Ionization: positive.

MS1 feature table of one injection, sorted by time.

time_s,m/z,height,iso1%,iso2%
763,340.361,3.9e1,-,-
763,223.995,1.7e1,-,-
763,186.976,2.8e1,-,-
764,112.516,2.1e1,-,-
764,153.969,7.4e0,-,-
765,182.970,3.0e1,-,-
765,163.996,6.1e0,-,-
766,117.963,1.2e1,-,-
766,158.965,2.9e1,-,-
766,243.887,2.0e1,-,-
766,101.009,1.3e1,-,-
766,185.986,6.1e0,-,-
767,165.984,1.5e1,-,-
768,429.330,1.9e1,-,-
768,385.306,1.0e1,-,-
768,512.428,1.3e1,-,-
768,112.957,9.1e0,-,-
769,111.522,4.4e1,-,-
769,145.958,2.5e1,-,-
769,140.960,1.3e1,-,-
770,143.963,4.6e1,-,-
770,241.892,2.7e1,-,-
771,243.892,2.6e1,-,-
771,408.372,1.0e1,-,-
771,100.011,2.0e1,-,-
772,158.967,3.2e1,-,-
773,140.996,2.8e1,-,-
773,429.324,1.9e1,-,-
773,145.961,1.8e1,-,-
773,158.002,8.6e0,-,-
773,509.290,2.3e1,-,-
773,242.886,6.1e0,-,-
774,363.311,1.3e1,-,-
774,142.966,9.1e0,-,-
774,341.265,6.1e0,-,-
775,144.989,1.4e1,-,-
775,153.962,1.1e1,-,-
776,115.967,3.1e1,-,-
776,111.524,3.9e1,-,-
776,117.963,1.4e1,-,-
776,149.022,7.1e0,-,-
777,140.993,2.9e1,-,-
777,101.075,1.8e1,-,-
777,510.316,7.1e0,-,-
778,244.885,7.1e0,-,-
778,112.520,2.6e1,-,-
778,130.969,9.1e0,-,-
778,112.955,6.1e0,-,-
779,102.033,9.1e0,-,-
780,100.013,1.9e1,-,-
780,340.363,4.3e1,-,-
780,137.966,1.2e1,-,-
780,110.981,7.1e0,-,-
780,124.954,6.1e0,-,-
781,243.893,3.0e1,-,-
781,101.509,1.3e1,-,-
781,114.018,7.1e0,-,-
781,241.886,2.4e1,-,-
782,165.992,1.6e1,-,-
783,117.959,1.0e1,-,-
783,340.360,3.4e1,-,-
783,274.862,8.3e0,-,-
784,184.987,4.3e1,-,-
784,110.020,3.0e1,-,-
784,143.965,4.0e1,-,-
785,158.963,2.5e1,-,-
785,102.097,1.1e1,-,-
785,141.002,2.4e1,-,-
785,338.285,1.4e1,-,-
785,185.994,1.1e1,-,-
785,125.964,1.1e1,-,-
785,282.919,6.1e0,-,-
786,341.367,1.1e1,-,-
787,128.954,9.1e0,-,-
787,161.978,8.1e0,-,-
788,184.989,4.9e1,-,-
788,125.966,1.1e1,-,-
789,111.524,3.9e1,-,-
789,243.891,2.7e1,-,-
789,128.958,1.1e1,-,-
789,241.890,2.3e1,-,-
789,114.018,8.1e0,-,-
790,182.968,3.8e1,-,-
790,186.978,3.1e1,-,-
790,101.972,8.4e0,-,-
790,102.095,6.1e0,-,-
790,138.980,1.2e1,-,-
790,144.988,1.1e1,-,-
791,338.281,1.7e1,-,-
792,100.015,1.2e1,-,-
792,101.514,1.0e1,-,-
793,491.285,1.0e1,-,-
793,102.131,8.1e0,-,-
793,142.984,1.5e1,-,-
794,141.963,4.5e1,-,-
794,340.365,1.7e1,-,-
794,245.885,1.4e1,-,-
794,137.971,1.2e1,-,-
794,140.951,1.2e1,-,-
795,143.966,4.9e1,-,-
795,100.011,2.2e1,-,-
795,435.258,1.3e1,-,-
795,159.973,8.4e0,-,-
795,101.010,9.1e0,-,-
795,100.958,6.1e0,-,-
796,244.903,6.1e0,-,-
797,117.967,1.2e1,-,-
797,158.007,8.7e0,-,-
797,109.515,7.3e0,-,-
798,101.964,9.7e0,-,-
798,114.021,1.0e1,-,-
799,141.960,3.8e1,-,-
799,102.090,1.0e1,-,-
799,102.137,8.8e0,-,-
800,245.886,2.0e1,-,-
800,158.964,1.8e1,-,-
802,145.955,2.0e1,-,-
802,101.509,1.4e1,-,-
802,102.510,9.1e0,-,-
802,146.986,6.1e0,-,-
803,284.918,1.5e1,-,-
803,125.971,1.1e1,-,-
804,117.964,1.5e1,-,-
804,201.020,7.1e0,-,-
805,144.980,1.4e1,-,-
805,137.970,1.3e1,-,-
805,179.000,8.9e0,-,-
805,186.980,3.3e1,-,-
805,183.966,7.7e0,-,-
806,337.288,3.2e1,-,-
806,125.966,1.2e1,-,-
806,335.276,9.1e0,-,-
806,244.887,7.1e0,-,-
806,199.171,6.1e0,-,-
807,138.976,1.5e1,-,-
808,340.354,1.1e1,-,-
808,101.968,7.1e0,-,-
808,284.913,1.3e1,-,-
809,184.988,4.6e1,-,-
809,113.966,2.2e1,-,-
809,146.982,8.1e0,-,-
809,140.996,3.9e1,-,-
810,100.014,2.4e1,-,-
810,124.964,7.1e0,-,-
811,290.615,2.0e1,-,-
811,223.992,1.8e1,-,-
811,142.993,1.7e1,-,-
812,241.888,2.5e1,-,-
812,304.985,1.8e1,-,-
812,417.255,1.3e1,-,-
812,154.967,1.5e1,-,-
812,685.152,6.1e0,-,-
813,101.013,1.3e1,-,-
813,541.202,3.2e1,-,-
813,101.074,2.2e1,-,-
813,540.207,2.2e1,-,-
814,448.265,2.3e1,-,-
814,578.198,1.2e1,-,-
814,182.968,3.4e1,-,-
814,186.983,3.2e1,-,-
814,223.988,1.9e1,-,-
815,243.889,2.9e1,-,-
815,140.963,1.0e1,-,-
815,483.279,4.8e1,-,-
815,505.263,4.7e1,-,-
815,113.517,8.0e0,-,-
816,639.129,2.0e1,-,-
816,111.982,7.2e0,-,-
817,125.972,1.1e1,-,-
817,302.984,3.1e1,-,-
817,241.893,2.6e1,-,-
817,114.019,1.4e1,-,-
817,138.979,1.3e1,-,-
817,128.953,7.1e0,-,-
818,101.071,2.3e1,-,-
818,537.200,1.8e1,-,-
818,536.197,1.3e1,-,-
818,102.129,1.1e1,-,-
818,271.606,8.0e0,-,-
818,153.966,9.4e0,-,-
819,241.886,1.8e1,-,-
820,117.963,1.2e1,-,-
820,185.985,7.1e0,-,-
820,243.890,4.1e1,-,-
821,140.999,3.8e1,-,-
821,142.992,1.7e1,-,-
822,186.979,2.6e1,-,-
822,271.102,1.4e1,-,-
822,114.016,1.2e1,-,-
822,641.123,8.1e0,-,-
822,526.433,7.5e0,-,-
822,566.566,7.1e0,-,-
823,790.608,1.2e1,-,-
823,182.970,3.1e1,-,-
823,223.995,2.2e1,-,-
823,337.290,1.7e1,-,-
824,149.029,1.2e1,-,-
824,137.970,8.1e0,-,-
824,300.985,8.1e0,-,-
824,542.185,7.1e0,-,-
824,112.966,6.1e0,-,-
824,291.610,1.1e1,-,-
825,156.997,6.6e0,-,-
826,113.967,2.0e1,-,-
826,578.207,1.1e1,-,-
826,125.969,9.1e0,-,-
826,702.552,9.1e0,-,-
826,101.970,8.1e0,-,-
826,182.967,2.9e1,-,-
826,156.990,1.5e1,-,-
826,138.975,1.1e1,-,-
826,102.132,8.1e0,-,-
826,102.090,7.7e0,-,-
827,312.268,5.0e1,-,-
827,790.591,1.3e1,-,-
827,337.275,2.3e1,-,-
828,145.957,2.1e1,-,-
828,438.408,9.1e0,-,-
828,540.551,6.1e0,-,-
829,466.280,3.1e1,-,-
829,271.100,1.7e1,-,-
829,185.990,8.1e0,-,-
829,186.985,3.8e1,-,-
829,112.519,3.2e1,-,-
830,144.990,1.2e1,-,-
830,487.373,6.1e0,-,-
830,243.888,3.7e1,-,-
830,101.071,2.1e1,-,-
830,746.557,1.5e1,-,-
830,102.127,9.2e0,-,-
831,140.998,4.2e1,-,-
831,540.205,2.4e1,-,-
831,284.919,1.8e1,-,-
831,125.964,1.1e1,-,-
831,291.616,1.0e1,-,-
831,751.499,7.1e0,-,-
831,408.380,7.1e0,-,-
831,141.992,2.7e1,-,-
831,154.966,1.2e1,-,-
832,182.973,4.1e1,-,-
832,100.961,1.3e1,-,-
832,313.278,8.1e0,-,-
832,578.189,1.1e1,-,-
832,244.892,9.1e0,-,-
833,270.101,2.6e1,-,-
833,466.263,2.3e1,-,-
833,290.619,1.2e1,-,-
833,101.011,1.1e1,-,-
833,438.392,8.1e0,-,-
833,141.988,3.3e1,-,-
833,141.959,2.9e1,-,-
833,417.249,1.3e1,-,-
833,538.530,6.1e0,-,-
834,290.612,1.3e1,-,-
835,537.194,1.5e1,-,-
835,639.143,9.4e0,-,-
835,751.513,9.1e0,-,-
835,138.985,1.1e1,-,-
835,114.019,1.0e1,-,-
836,542.198,9.1e0,-,-
836,241.890,2.2e1,-,-
836,658.511,1.6e1,-,-
836,113.518,9.1e0,-,-
836,109.520,6.1e0,-,-
837,223.995,2.5e1,-,-
837,448.269,1.2e1,-,-
837,286.890,9.1e0,-,-
837,243.890,4.3e1,-,-
837,102.131,1.2e1,-,-
837,100.955,9.6e0,-,-
838,663.456,1.2e1,-,-
838,125.969,1.0e1,-,-
838,604.583,8.1e0,-,-
838,182.967,2.9e1,-,-
839,186.985,3.3e1,-,-
839,110.020,2.3e1,-,-
839,142.991,1.8e1,-,-
840,186.981,3.3e1,-,-
840,117.965,1.3e1,-,-
841,566.575,6.1e0,-,-
842,158.966,1.5e1,-,-
842,790.570,1.0e1,-,-
843,101.512,1.2e1,-,-
843,536.514,8.1e0,-,-
844,111.521,4.2e1,-,-
844,182.966,3.4e1,-,-
844,284.919,1.9e1,-,-
844,114.017,8.1e0,-,-
844,417.269,9.1e0,-,-
844,568.566,7.1e0,-,-
845,154.969,8.1e0,-,-
845,113.968,2.1e1,-,-
846,142.996,1.9e1,-,-
846,144.987,1.7e1,-,-
847,141.963,3.5e1,-,-
847,101.074,2.3e1,-,-
847,243.893,4.9e1,-,-
847,100.014,2.7e1,-,-
847,279.241,2.5e1,-,-
848,256.927,1.7e1,-,-
848,137.968,1.0e1,-,-
848,141.989,4.1e1,-,-
848,352.329,1.0e1,-,-
848,171.151,6.1e0,-,-
849,112.518,3.4e1,-,-
849,101.010,1.5e1,-,-
849,144.981,9.6e0,-,-
850,592.588,1.4e1,-,-
850,137.974,1.1e1,-,-
850,574.531,8.1e0,-,-
850,186.980,3.0e1,-,-
850,145.960,2.9e1,-,-
850,256.922,1.2e1,-,-
850,154.971,1.1e1,-,-
850,378.367,7.1e0,-,-
851,142.993,1.9e1,-,-
851,337.285,1.2e1,-,-
851,153.959,5.9e0,-,-
852,658.525,1.2e1,-,-
852,466.445,1.2e1,-,-
852,117.960,1.2e1,-,-
852,101.966,6.1e0,-,-
852,138.986,1.3e1,-,-
852,146.981,5.8e0,-,-
853,145.962,3.2e1,-,-
853,114.016,1.2e1,-,-
854,570.459,1.6e1,-,-
854,422.386,1.0e1,-,-
854,504.454,7.1e0,-,-
854,165.994,1.3e1,-,-
855,591.576,9.5e0,-,-
856,112.521,3.0e1,-,-
856,156.991,9.1e0,-,-
856,155.003,9.1e0,-,-
856,646.638,7.1e0,-,-
857,113.969,1.5e1,-,-
857,114.074,8.8e0,-,-
857,564.546,8.7e0,-,-
858,140.998,4.8e1,-,-
858,241.892,2.2e1,-,-
858,578.578,9.1e0,-,-
858,141.964,2.7e1,-,-
858,100.015,2.1e1,-,-
858,161.978,1.0e1,-,-
858,648.628,7.8e0,-,-
859,115.968,3.0e1,-,-
859,636.675,8.1e0,-,-
859,632.611,7.1e0,-,-
859,592.582,1.5e1,-,-
860,562.554,6.5e0,-,-
861,100.012,2.1e1,-,-
862,662.657,8.1e0,-,-
862,112.517,3.0e1,-,-
862,621.611,8.1e0,-,-
862,101.971,6.4e0,-,-
863,256.922,1.4e1,-,-
863,183.967,7.1e0,-,-
863,102.509,5.7e0,-,-
863,223.994,2.6e1,-,-
864,538.542,9.7e0,-,-
864,182.967,4.3e1,-,-
864,145.957,2.6e1,-,-
864,550.537,1.4e1,-,-
864,636.629,1.1e1,-,-
865,578.568,1.7e1,-,-
865,566.572,1.6e1,-,-
865,284.916,2.4e1,-,-
865,113.965,1.5e1,-,-
865,586.551,9.1e0,-,-
865,125.966,6.7e0,-,-
866,286.921,1.1e1,-,-
866,114.015,1.1e1,-,-
866,622.634,8.1e0,-,-
866,293.904,6.1e0,-,-
866,101.073,2.5e1,-,-
866,110.025,1.4e1,-,-
866,100.958,9.6e0,-,-
867,478.445,1.2e1,-,-
867,102.093,6.1e0,-,-
867,113.016,2.9e1,-,-
867,562.547,1.0e1,-,-
868,468.465,8.8e0,-,-
868,476.441,7.1e0,-,-
868,313.914,7.2e0,-,-
869,165.996,1.5e1,-,-
869,102.130,1.4e1,-,-
869,570.469,1.3e1,-,-
869,153.969,7.1e0,-,-
869,154.975,8.1e0,-,-
870,620.625,1.3e1,-,-
870,140.994,3.7e1,-,-
870,115.965,2.3e1,-,-
870,241.889,1.9e1,-,-
870,538.549,1.3e1,-,-
870,650.661,1.2e1,-,-
870,450.416,6.1e0,-,-
871,186.983,3.4e1,-,-
871,592.581,1.5e1,-,-
871,618.585,1.4e1,-,-
871,156.991,1.1e1,-,-
